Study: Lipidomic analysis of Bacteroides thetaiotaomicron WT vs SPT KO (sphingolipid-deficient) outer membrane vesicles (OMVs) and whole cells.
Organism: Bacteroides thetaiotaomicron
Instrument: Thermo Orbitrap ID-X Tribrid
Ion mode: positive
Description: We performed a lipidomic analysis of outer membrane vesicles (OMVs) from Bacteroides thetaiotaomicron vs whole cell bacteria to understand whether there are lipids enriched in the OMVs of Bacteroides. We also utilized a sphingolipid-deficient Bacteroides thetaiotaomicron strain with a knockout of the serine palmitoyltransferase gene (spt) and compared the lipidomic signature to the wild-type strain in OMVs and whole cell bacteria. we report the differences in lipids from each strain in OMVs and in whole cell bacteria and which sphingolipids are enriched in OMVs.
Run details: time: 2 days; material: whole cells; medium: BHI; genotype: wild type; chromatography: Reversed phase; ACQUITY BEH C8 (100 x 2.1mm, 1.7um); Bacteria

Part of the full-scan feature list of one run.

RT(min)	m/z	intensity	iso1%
6.56	675.677	1.8e6	48
6.56	697.659	1.3e6	51
6.56	321.315	1.2e6	22
6.56	778.632	1.3e6	55
6.58	816.506	4.7e5	43
6.61	622.444	1.8e7	35
6.61	644.426	1.1e6	35
6.69	293.175	4.5e5	18
6.72	457.272	7.9e5	27
6.72	441.298	1.7e7	29
6.72	419.316	1.5e7	29
6.72	859.606	6.6e6	58
6.73	854.651	5.1e5	58
6.73	467.410	4.0e5	36
6.77	683.480	8.2e5	34
6.77	654.417	1.4e6	31
6.88	594.413	2.1e6	32
6.90	433.331	1.7e6	29
6.91	455.313	2.6e6	28
6.91	873.622	4.4e5	63
6.95	741.455	2.8e6	39
6.95	758.482	2.7e6	38
6.95	779.402	9.5e5	38
6.95	847.390	3.8e5	36
6.95	481.425	4.5e6	32
6.95	763.437	9.9e5	40
6.99	770.518	2.1e6	40
7.00	697.495	6.4e5	39
7.01	666.434	6.8e5	37
7.05	652.455	4.2e5	35
7.06	577.444	5.1e5	34
7.12	668.432	1.4e6	34
7.13	340.357	1.2e6	23
7.13	362.339	3.9e5	22
7.21	608.429	5.8e6	35
7.21	469.329	5.0e5	-
7.21	630.411	4.0e5	38
7.22	503.302	1.6e6	29
7.22	366.373	4.1e5	27
7.23	447.347	5.3e5	28
7.23	861.405	4.5e5	48
7.24	495.441	7.6e6	34
7.24	772.498	5.0e6	40
7.24	755.471	4.9e6	40
7.24	777.453	1.6e6	40
7.24	793.418	1.5e6	39
7.26	784.534	6.9e6	42
7.26	806.516	7.7e5	38
7.26	822.481	6.6e5	47
7.30	680.450	1.1e6	41
7.33	634.444	5.1e5	35
7.34	682.448	3.7e6	36
7.35	666.471	5.7e5	38
7.37	553.390	8.1e5	30
7.39	512.431	4.3e5	33
7.43	1309.827	4.5e5	70
7.43	622.444	6.4e7	35
7.43	644.426	7.2e6	33
7.43	651.507	3.8e6	32
7.43	1243.882	3.3e6	67
7.43	481.425	2.7e6	33
7.43	1265.863	1.2e6	75
7.43	666.408	1.1e6	35
7.43	660.391	1.1e6	36
7.43	706.397	1.0e6	36
7.43	641.418	9.7e5	63
7.43	728.379	9.0e5	35
7.43	720.413	5.7e5	37
7.43	1287.845	4.8e5	77
7.46	493.386	1.0e6	31
7.49	635.461	1.5e6	37
7.50	509.457	1.2e7	35
7.50	786.513	8.1e6	42
7.50	769.487	8.0e6	40
7.50	807.434	1.7e6	42
7.50	791.469	2.4e6	39
7.50	813.451	4.3e5	41
7.51	875.421	5.5e5	42
7.54	798.549	1.2e7	44
7.54	820.531	1.3e6	43
7.54	613.479	2.5e6	36
7.54	836.497	1.1e6	43
7.56	531.408	4.8e5	31
7.56	694.466	1.8e6	38
7.56	550.481	1.1e6	33
7.56	528.499	4.0e5	37
7.58	680.486	5.3e5	46
7.65	648.460	6.8e5	39
7.67	526.447	2.1e6	31
7.68	696.464	7.7e5	42
7.69	548.429	5.4e5	38
7.70	567.405	8.1e5	34
7.71	665.523	1.0e7	38
7.71	687.505	1.3e6	32
7.71	527.413	5.9e5	33
7.71	636.460	9.3e7	38
7.71	1271.913	7.7e6	73
7.71	495.441	3.3e6	37
7.71	1293.894	1.8e6	78
7.71	720.413	1.1e6	38
7.71	742.394	9.4e5	41
7.71	1300.976	7.2e5	62
7.71	734.428	5.7e5	34
7.71	1315.876	5.6e5	79
7.72	658.442	9.4e6	36
7.72	674.407	1.4e6	36
7.72	655.434	1.2e6	87
7.72	680.424	8.9e5	38
7.72	666.425	4.7e5	72
7.72	973.160	4.5e5	120
7.72	984.151	4.1e5	90
7.73	1448.018	5.8e5	72
7.73	597.484	5.1e5	37
7.73	743.486	4.7e5	81
7.73	619.466	4.3e5	44
7.74	850.512	8.1e5	51
7.75	812.565	1.4e7	46
7.75	834.547	1.6e6	47
7.75	467.410	9.4e5	29
7.75	502.447	9.1e5	31
7.75	1418.955	7.8e5	73
7.76	523.472	1.1e7	37
7.76	800.529	8.4e6	42
7.76	783.502	7.4e6	43
7.76	649.476	6.3e6	38
7.76	805.484	2.1e6	41
7.76	821.449	1.3e6	47
7.76	629.501	6.8e5	14
7.76	609.484	6.7e5	42
7.76	692.486	4.7e5	39
7.76	1262.947	3.9e5	70
7.78	542.514	1.9e6	34
7.78	564.496	2.8e6	36
7.80	507.402	3.0e6	30
7.81	644.521	7.3e5	-
7.82	627.495	8.2e6	40
7.82	665.441	7.2e5	31
7.82	708.481	2.4e6	39
7.85	652.515	8.0e5	46
7.85	694.502	4.0e5	41
7.86	662.476	9.9e5	38
7.88	441.298	2.9e6	-
7.88	597.484	5.8e5	39
7.90	442.301	8.2e5	-
7.90	533.418	4.4e5	31
7.92	581.421	4.4e6	32
7.92	541.429	1.0e6	37
7.92	576.466	4.9e5	36
7.95	826.581	4.9e6	47
7.95	540.462	1.9e6	31
7.95	848.562	5.5e5	50
7.95	562.444	4.7e5	41
7.96	694.440	9.3e5	42
7.96	709.417	4.8e5	76
7.96	757.414	4.1e5	-
7.96	770.426	3.8e5	39
7.96	1322.427	6.4e5	46
7.96	1340.899	4.7e5	108
7.96	818.381	4.7e5	39
7.96	1017.169	4.0e5	-
7.97	672.458	1.2e7	37
7.97	669.449	2.3e6	77
7.97	701.521	1.5e6	38
7.97	1343.908	9.9e5	66
7.97	748.444	7.2e5	40
7.97	689.426	7.0e5	31
7.97	680.942	6.5e5	16
7.97	1005.174	6.4e5	159
7.97	1329.908	4.6e5	148
7.97	708.529	4.2e5	45
7.97	1365.890	3.9e5	81
7.98	650.475	1.4e8	39
7.98	1299.944	1.7e7	76
7.98	679.539	1.4e7	40
7.98	509.457	4.2e6	38
7.98	1321.926	3.5e6	75
7.98	1329.007	1.8e6	74
7.98	994.183	1.0e6	120
7.98	683.981	5.2e5	79
7.98	1016.165	4.6e5	115
7.98	734.428	1.5e6	39
7.98	756.410	1.1e6	-
7.98	698.426	6.1e5	66
7.98	1318.918	4.9e5	159
7.98	1337.891	4.7e5	118
7.98	1008.715	3.9e5	90
7.99	688.423	2.0e6	-
7.99	680.440	6.7e5	38
7.99	1333.417	4.0e5	33
8.00	611.499	2.0e6	31
8.00	633.482	1.1e6	37
8.01	521.418	1.1e7	34
8.01	1019.847	4.1e6	73
8.01	285.242	3.1e6	17
8.02	516.462	1.0e7	33
8.02	481.425	8.5e6	33
8.02	271.227	2.7e6	18
8.02	1290.979	1.7e6	83
8.02	499.436	1.2e6	32
8.02	819.500	1.2e6	48
8.02	1446.986	7.7e5	81
8.02	706.502	6.3e5	40
8.03	641.510	2.6e7	41
8.03	663.492	1.1e7	40
8.03	537.488	6.1e6	36
8.03	814.545	5.7e6	46
8.03	797.518	4.4e6	46
8.03	658.537	2.8e6	39
8.03	623.500	1.9e6	33
8.03	835.465	8.8e5	45
8.03	1303.995	6.2e5	86
8.03	664.967	4.9e5	72
8.03	1299.040	4.5e5	83
8.03	679.457	1.1e6	37
8.05	556.530	2.0e6	39
8.05	578.512	2.7e6	35
8.05	1076.941	7.5e5	69
8.09	722.497	1.6e6	41
8.09	611.500	2.1e6	35
8.13	441.298	2.5e6	27
8.14	676.491	8.4e5	-
8.17	1357.038	6.0e5	76
8.17	697.996	4.3e5	78
8.18	693.554	1.2e7	40
8.18	715.536	1.5e6	35
8.19	547.433	4.5e5	33
8.21	625.515	4.7e6	33
8.21	554.478	4.2e6	34
8.21	647.497	3.2e6	38
8.21	576.460	1.2e6	34
8.21	708.455	1.1e6	-
8.21	832.396	4.5e5	-
8.21	784.441	4.3e5	48
8.22	770.426	1.2e6	41
8.22	1288.999	5.7e5	76
8.22	723.433	5.3e5	99
8.22	1048.681	4.6e5	-
8.22	1393.921	4.3e5	76
8.22	664.491	1.4e8	39
8.22	1327.974	2.1e7	83
8.22	686.473	1.2e7	37
8.22	523.472	4.3e6	32
8.22	1349.957	3.3e6	82
8.22	748.444	1.5e6	37
8.22	1371.938	9.4e5	84
8.22	762.460	7.9e5	36
8.22	705.447	6.4e5	64
8.22	712.441	6.1e5	78
8.22	1365.922	5.9e5	109
8.22	1346.948	5.5e5	183
8.22	1037.188	5.2e5	134
8.22	1368.930	4.9e5	119
8.22	1366.422	4.4e5	146
8.22	1313.959	3.9e5	65
8.23	683.465	2.7e6	69
8.23	702.438	2.3e6	34
8.23	1015.207	1.3e6	108
8.23	1319.009	1.3e6	88
8.23	1026.198	1.1e6	106
8.23	1350.458	9.4e5	35
8.23	694.456	7.8e5	77
8.23	637.515	5.6e5	38
8.23	1357.940	5.6e5	181
8.23	1045.171	4.3e5	109
8.23	709.459	4.2e5	32
8.24	655.526	8.3e6	41
8.24	677.507	3.4e6	44
8.24	672.552	1.1e6	47
8.26	592.528	1.7e6	38
8.26	595.437	5.1e5	45
8.27	720.518	4.8e5	38
8.29	535.433	2.0e7	34
8.29	1047.877	1.6e7	69
8.29	530.478	1.6e7	35
8.29	495.441	1.0e7	33
8.29	299.258	4.0e6	19
8.29	271.227	3.0e6	17
8.29	513.451	1.6e6	33
8.29	551.407	1.1e6	30
8.29	1042.923	3.9e5	67
8.31	570.546	1.5e6	38
8.31	1104.972	1.3e6	78
8.31	680.546	3.9e5	50
8.33	285.242	1.7e6	20
8.33	953.742	8.5e5	67
8.36	702.507	6.2e5	45
8.38	707.570	3.8e6	42
8.38	726.507	5.7e5	38
8.40	568.494	3.2e6	36
8.40	639.531	7.1e5	42
8.40	590.476	3.8e5	33
8.43	441.298	2.7e6	27
8.43	561.449	8.4e5	35
8.46	690.507	1.2e6	34
8.46	550.629	5.8e5	45
8.47	716.454	2.5e6	44
8.47	726.457	6.9e5	91
8.47	798.457	6.0e5	32
8.47	1421.952	6.0e5	86
8.48	678.506	1.2e8	41
8.48	1356.006	1.5e7	78
8.48	700.489	1.4e7	41
8.48	1377.988	2.9e6	78
8.48	697.481	2.8e6	86
8.48	537.488	2.8e6	36
8.48	762.459	1.7e6	39
8.48	784.441	1.5e6	39
8.48	722.471	1.5e6	41
8.48	1047.221	1.4e6	88
8.48	1036.230	1.3e6	112
8.48	1399.970	9.8e5	85
8.48	708.472	8.7e5	120
8.48	719.463	8.6e5	51
8.48	776.475	8.6e5	34
8.48	1058.212	7.5e5	109
8.48	1378.490	6.1e5	78
8.48	1393.953	5.8e5	95
8.48	1396.961	5.5e5	128
8.48	1374.980	4.8e5	142
8.48	1069.203	4.3e5	114
8.48	1415.938	4.2e5	86
8.48	1404.945	4.1e5	111
8.48	716.956	3.9e5	-
8.48	737.448	6.7e5	87
8.48	846.412	5.3e5	44
8.48	1385.971	4.7e5	166
8.48	1066.196	4.6e5	102
8.48	1394.455	4.3e5	128
8.50	584.561	9.2e5	38
8.50	606.543	1.9e6	34
8.51	1133.004	6.3e5	81
8.54	299.258	5.0e6	21
8.54	285.242	4.1e6	18
8.54	527.467	2.4e6	35
8.54	1070.954	6.9e5	66
8.55	544.494	2.6e7	37
8.55	549.449	2.4e7	36
8.55	1075.909	2.3e7	70
8.55	509.456	1.4e7	35
8.55	565.423	1.1e6	36
8.55	611.420	4.9e5	31
8.56	313.274	2.9e6	20
8.56	271.227	1.9e6	18
8.56	967.758	1.1e6	65
8.59	515.413	1.1e6	32
8.59	532.440	8.0e5	30
8.59	537.395	1.0e6	33
8.60	716.523	5.2e5	46
8.63	740.523	4.6e5	44
8.67	692.523	1.6e6	37
8.68	575.341	4.7e5	36
8.68	441.298	2.7e6	27
8.68	704.523	7.3e5	41
8.69	575.465	6.3e5	33
8.72	1089.925	4.7e5	76
8.78	558.510	2.8e7	37
8.78	523.472	1.2e7	36
8.78	299.258	1.0e7	19
8.78	541.483	2.3e6	32
8.78	981.774	1.2e6	64
8.78	625.435	5.7e5	34
8.78	1098.985	5.6e5	67
8.79	563.465	2.5e7	36
8.79	1103.940	1.7e7	74
8.79	579.439	1.0e6	38
8.80	754.620	7.3e5	47
8.84	313.274	5.8e5	21
8.84	285.242	4.9e5	18
8.89	625.480	5.2e5	41
8.89	601.480	5.2e5	34
8.91	718.539	6.5e5	47
8.91	780.635	8.3e5	47
8.95	442.301	8.2e5	16
8.99	589.480	7.9e5	37
9.02	577.480	2.3e7	38
9.02	995.789	1.1e6	66
9.03	572.525	2.2e7	38
9.03	1131.972	1.1e7	74
9.03	537.488	7.8e6	38
9.03	313.274	3.7e6	20
9.03	299.258	3.5e6	19
9.03	555.498	1.5e6	35
9.03	593.454	9.0e5	40
9.03	639.451	4.3e5	40
9.04	610.184	5.6e5	48
9.12	639.496	4.5e5	35
9.12	615.496	4.2e5	39
9.20	603.496	4.1e5	34
9.21	548.504	3.6e7	39
9.21	553.459	1.9e7	38
9.21	475.415	7.7e6	34
9.21	419.352	3.2e6	30
9.21	569.433	2.0e6	39
9.21	531.477	1.3e6	35
9.21	971.768	7.5e5	61
9.22	1083.929	6.2e5	77
9.26	591.496	6.0e5	38
9.26	1215.906	5.9e5	84
9.26	663.454	2.2e7	47
9.26	685.436	6.4e6	48
